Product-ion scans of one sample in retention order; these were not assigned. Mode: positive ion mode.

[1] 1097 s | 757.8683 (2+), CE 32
[125.0000, 0.05]  [184.0735, 1.00]

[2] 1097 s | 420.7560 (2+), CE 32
[67.0543, 0.05]  [71.0730, 0.06]  [81.0700, 0.06]  [86.0965, 0.59]  [95.0854, 0.06]  [125.0002, 0.19]  [155.9622, 0.06]  [163.0161, 0.23]  [170.9952, 0.07]  [174.9901, 0.06]  [184.0738, 0.54]  [185.0118, 0.08]  [189.0053, 0.12]  [190.0034, 0.13]  [203.0190, 0.06]  [225.0418, 0.07]  [226.0419, 0.06]  [335.1647, 0.21]  [336.1686, 0.15]  [337.1697, 0.24]  [338.1666, 0.46]  [340.1811, 0.15]  [445.2757, 0.08]  [478.3270, 0.11]  [502.3297, 0.31]  [503.3322, 0.07]  [504.3446, 1.00]  [505.3466, 0.22]

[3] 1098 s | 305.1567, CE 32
[51.9403, 0.09]  [67.9350, 0.16]  [84.9379, 0.05]  [102.9489, 0.03]  [184.8624, 0.03]  [201.8655, 0.18]  [202.8734, 0.42]  [203.8795, 0.13]  [216.8898, 0.07]  [217.8567, 0.04]  [218.8681, 0.50]  [219.8749, 0.19]  [220.8839, 0.68]  [221.8842, 0.05]  [230.8661, 0.05]  [232.8839, 0.04]  [234.8995, 0.11]  [242.9044, 0.09]  [272.9533, 0.03]  [290.9633, 0.18]  [305.1577, 1.00]

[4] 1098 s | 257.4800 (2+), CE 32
[51.9402, 0.08]  [67.9350, 0.09]  [74.0968, 0.08]  [125.0262, 0.37]  [140.0680, 0.18]  [166.9460, 0.08]  [168.9244, 0.07]  [180.9609, 0.64]  [181.9617, 0.08]  [182.9397, 0.14]  [194.9765, 0.42]  [196.9567, 0.70]  [197.9580, 0.10]  [199.8742, 0.09]  [200.8956, 0.12]  [202.8855, 0.41]  [203.8809, 0.09]  [210.9715, 1.00]  [211.9755, 0.08]  [212.9863, 0.09]  [214.9658, 0.13]  [216.8747, 0.09]  [217.8790, 0.26]  [218.8817, 0.34]  [219.8809, 0.12]  [224.9878, 0.27]  [227.4520, 0.12]  [242.9985, 0.10]

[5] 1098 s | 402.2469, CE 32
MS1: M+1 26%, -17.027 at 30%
[86.0966, 1.00]  [125.0007, 0.39]  [129.9842, 0.22]  [163.0157, 0.37]  [176.9793, 0.25]  [184.0747, 0.39]  [201.9434, 0.30]  [213.8193, 0.24]  [239.9352, 0.23]  [283.2624, 0.29]  [326.1644, 0.44]  [340.1779, 0.42]

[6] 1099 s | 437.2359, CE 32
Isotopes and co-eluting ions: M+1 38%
[86.0961, 0.07]  [148.8373, 0.02]  [184.0738, 0.04]  [337.1595, 0.02]  [338.1658, 0.05]  [405.3089, 0.03]  [437.2346, 1.00]

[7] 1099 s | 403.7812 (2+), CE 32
[82.3021, 0.08]  [86.0967, 0.38]  [129.0178, 0.11]  [164.1097, 0.09]  [184.0750, 0.10]  [185.0809, 0.11]  [303.2168, 0.66]  [321.2278, 1.00]  [322.2335, 0.21]  [323.2419, 0.14]  [335.2425, 0.16]  [342.8902, 0.09]  [360.8968, 0.17]  [502.3294, 0.12]  [504.3445, 0.80]  [505.3467, 0.15]

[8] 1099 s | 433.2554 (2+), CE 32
[69.0700, 0.05]  [71.0736, 0.06]  [86.0965, 0.52]  [97.1013, 0.07]  [111.1175, 0.06]  [125.0000, 0.19]  [155.9622, 0.10]  [163.0152, 0.21]  [165.0909, 0.59]  [166.0942, 0.36]  [174.9912, 0.07]  [181.0251, 0.07]  [184.0736, 0.61]  [185.0114, 0.05]  [189.0063, 0.06]  [190.0056, 0.06]  [211.0262, 0.05]  [212.0282, 0.05]  [229.0375, 0.06]  [240.1013, 0.10]  [362.1672, 0.17]  [404.9151, 0.05]  [445.2703, 0.10]  [478.3297, 0.07]  [504.3450, 1.00]  [505.3471, 0.21]  [506.3512, 0.05]  [526.3336, 0.07]

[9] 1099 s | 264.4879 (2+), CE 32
[74.9377, 0.07]  [96.9377, 0.11]  [102.9482, 0.04]  [106.9601, 0.04]  [128.9645, 0.07]  [146.9748, 0.20]  [203.8826, 0.05]  [208.8828, 0.06]  [209.8800, 0.07]  [210.8809, 0.06]  [218.4456, 0.08]  [220.4439, 0.22]  [220.9444, 0.05]  [226.9563, 0.05]  [227.4516, 1.00]  [227.9516, 0.35]  [229.4500, 0.11]  [229.9501, 0.05]  [234.4597, 0.47]  [234.9598, 0.15]  [236.4570, 0.37]  [236.9554, 0.16]  [241.4665, 0.04]  [241.8612, 0.06]  [243.4643, 0.16]  [243.9654, 0.07]  [289.9184, 0.18]

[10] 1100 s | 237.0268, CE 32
[71.0492, 0.24]  [73.0470, 0.18]  [76.9322, 0.10]  [93.9348, 0.10]  [94.9428, 0.10]  [101.0954, 0.06]  [106.9436, 0.50]  [106.9594, 0.07]  [107.0518, 0.09]  [108.9595, 1.00]  [118.9422, 0.07]  [120.9582, 0.12]  [122.9740, 0.09]  [126.9691, 0.13]  [132.9783, 0.07]  [146.9942, 0.06]  [148.9735, 0.14]  [150.9902, 0.21]  [160.9774, 0.07]  [161.0096, 0.10]  [177.0058, 0.09]  [189.0058, 0.09]  [191.0235, 0.23]  [204.9997, 0.10]  [207.0680, 0.18]  [209.0340, 0.15]  [222.9554, 0.18]  [223.0636, 0.93]

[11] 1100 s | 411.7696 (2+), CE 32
[75.5221, 0.06]  [83.0856, 0.07]  [85.1007, 0.07]  [86.0964, 0.31]  [100.1117, 0.15]  [109.1011, 0.07]  [125.0004, 0.11]  [163.0161, 0.15]  [175.1120, 0.11]  [184.0740, 0.21]  [270.6376, 0.10]  [319.1938, 1.00]  [320.1996, 0.12]  [321.2090, 0.16]  [337.2069, 0.37]  [339.2205, 0.14]  [345.2130, 0.14]  [478.3344, 0.08]  [502.3301, 0.10]  [504.3435, 0.71]  [505.3437, 0.17]  [530.4193, 0.07]  [530.6273, 0.07]

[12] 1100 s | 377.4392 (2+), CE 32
[202.8729, 0.14]  [220.8836, 0.09]  [278.9402, 0.14]  [281.3723, 0.10]  [296.9532, 0.24]  [298.9493, 0.15]  [302.7966, 0.09]  [310.9741, 0.10]  [314.9653, 0.09]  [316.9592, 0.15]  [321.3793, 0.16]  [321.8777, 0.11]  [328.3975, 0.17]  [328.9027, 0.12]  [331.3953, 0.09]  [337.4026, 0.11]  [340.4019, 0.39]  [340.9060, 0.18]  [346.9183, 0.13]  [347.4118, 0.12]  [347.9081, 0.10]  [348.9110, 0.14]  [349.4085, 1.00]  [349.9065, 0.54]  [356.4158, 0.24]  [356.9134, 0.09]  [358.4146, 0.42]  [358.9093, 0.10]

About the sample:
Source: Homo sapiens
Mass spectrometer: Thermo Q Exactive HF-X Orbitrap
Material: NIST SRM 1950 blood plasma
Run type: standard
Sample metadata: chromatography: Reversed phase; Acquity UPLC HSS T3 C18 (100 x 2.1mm, 1.8um)
Dataset: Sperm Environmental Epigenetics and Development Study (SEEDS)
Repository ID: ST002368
